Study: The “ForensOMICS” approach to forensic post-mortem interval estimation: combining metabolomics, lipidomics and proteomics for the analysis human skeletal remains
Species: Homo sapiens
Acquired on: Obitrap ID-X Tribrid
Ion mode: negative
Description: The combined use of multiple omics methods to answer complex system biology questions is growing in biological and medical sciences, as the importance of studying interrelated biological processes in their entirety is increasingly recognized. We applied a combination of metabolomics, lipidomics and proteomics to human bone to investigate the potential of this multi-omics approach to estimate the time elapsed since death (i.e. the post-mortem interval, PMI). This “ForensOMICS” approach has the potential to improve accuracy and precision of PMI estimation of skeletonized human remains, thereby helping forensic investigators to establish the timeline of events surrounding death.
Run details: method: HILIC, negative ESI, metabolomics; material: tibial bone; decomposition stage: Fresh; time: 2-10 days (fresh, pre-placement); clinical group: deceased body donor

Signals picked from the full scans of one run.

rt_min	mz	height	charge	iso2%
9.07	1037.732	9.2e4	-	-
9.07	907.679	4.6e4	-	-
9.08	936.718	5.4e4	-	-
9.08	700.607	5.2e4	1	-
9.08	855.648	4.9e4	-	-
9.09	1005.767	1.0e5	-	-
9.09	915.700	8.8e4	1	-
9.09	775.485	7.5e4	1	-
9.09	1066.728	7.1e4	-	-
9.09	1077.740	6.2e4	-	-
9.10	1081.708	1.5e5	-	-
9.10	1022.793	4.9e4	-	-
9.10	832.450	4.8e4	-	-
9.10	629.490	4.7e4	-	-
9.10	1051.711	4.1e4	-	-
9.11	657.507	5.3e4	-	-
9.11	1085.744	4.6e4	-	-
9.11	843.670	4.2e4	-	-
9.11	618.350	3.9e4	-	-
9.12	665.534	2.2e5	1	-
9.12	683.526	1.8e5	1	-
9.12	880.659	1.5e5	1	-
9.12	767.629	1.4e5	1	-
9.12	639.518	1.2e5	1	-
9.12	981.769	1.1e5	-	-
9.12	1006.765	9.3e4	-	-
9.12	1065.725	8.7e4	-	-
9.12	682.526	8.6e4	-	-
9.12	656.509	7.1e4	-	-
9.12	977.641	4.7e4	-	-
9.12	943.502	3.9e4	-	-
9.13	917.706	6.7e4	-	-
9.13	905.665	4.7e4	-	-
9.14	959.712	1.8e5	1	-
9.14	1041.756	1.5e5	1	-
9.14	836.659	1.2e5	-	-
9.14	962.733	1.1e5	-	-
9.14	927.613	5.5e4	-	-
9.14	892.653	5.0e4	-	-
9.14	1123.712	4.9e4	-	-
9.14	910.705	4.6e4	-	-
9.14	867.589	4.1e4	-	-
9.14	880.698	4.1e4	-	-
9.15	841.638	2.2e5	1	-
9.15	1062.747	2.1e5	1	-
9.15	709.541	1.6e5	1	13
9.15	655.506	1.0e5	-	-
9.15	1048.759	5.9e4	-	-
9.15	977.880	5.2e4	-	-
9.15	446.262	5.0e4	-	-
9.15	708.545	5.0e4	-	-
9.15	1038.736	4.4e4	-	-
9.15	809.624	4.1e4	-	-
9.16	955.708	2.1e5	-	-
9.16	885.646	5.0e4	-	-
9.16	1130.732	5.0e4	-	-
9.17	902.676	9.3e4	-	-
9.18	1023.756	2.2e5	1	-
9.18	922.656	1.1e5	1	-
9.18	844.637	6.4e4	-	-
9.18	890.674	3.9e4	-	-
9.19	726.623	1.8e5	1	-
9.19	1129.726	4.6e4	-	-
9.19	626.570	4.4e4	-	-
9.20	596.560	7.3e4	1	-
9.20	749.628	4.6e4	-	-
9.21	696.612	1.3e5	1	-
9.21	901.673	1.2e5	-	-
9.21	1067.733	6.3e4	-	-
9.21	818.623	6.2e4	-	-
9.21	809.616	4.5e4	-	-
9.21	767.579	4.3e4	-	-
9.21	684.338	4.1e4	-	-
9.22	1004.720	1.7e5	-	-
9.22	896.641	1.2e5	1	-
9.22	1050.791	8.5e4	-	-
9.24	927.687	1.2e5	1	-
9.24	819.628	5.3e4	1	-
9.25	1033.708	1.4e5	-	-
9.26	1082.710	8.1e4	-	-
9.27	1107.722	1.2e5	1	-
9.27	1049.787	1.1e5	-	-
9.27	1087.721	8.9e4	1	49
9.27	1113.736	7.3e4	1	-
9.27	951.632	5.8e4	1	-
9.28	706.558	1.5e5	1	-
9.28	1091.740	8.2e4	1	-
9.28	640.623	6.3e4	-	-
9.28	899.705	5.7e4	-	-
9.28	1105.713	5.4e4	-	-
9.28	599.327	4.8e4	-	-
9.28	592.563	4.6e4	-	-
9.28	873.692	4.4e4	-	-
9.28	1127.714	4.2e4	-	-
9.29	1059.728	2.0e5	1	-
9.29	752.548	1.3e5	-	-
9.29	1036.771	8.9e4	-	-
9.29	1044.734	8.7e4	-	-
9.29	677.582	6.4e4	-	-
9.29	930.614	5.6e4	-	-
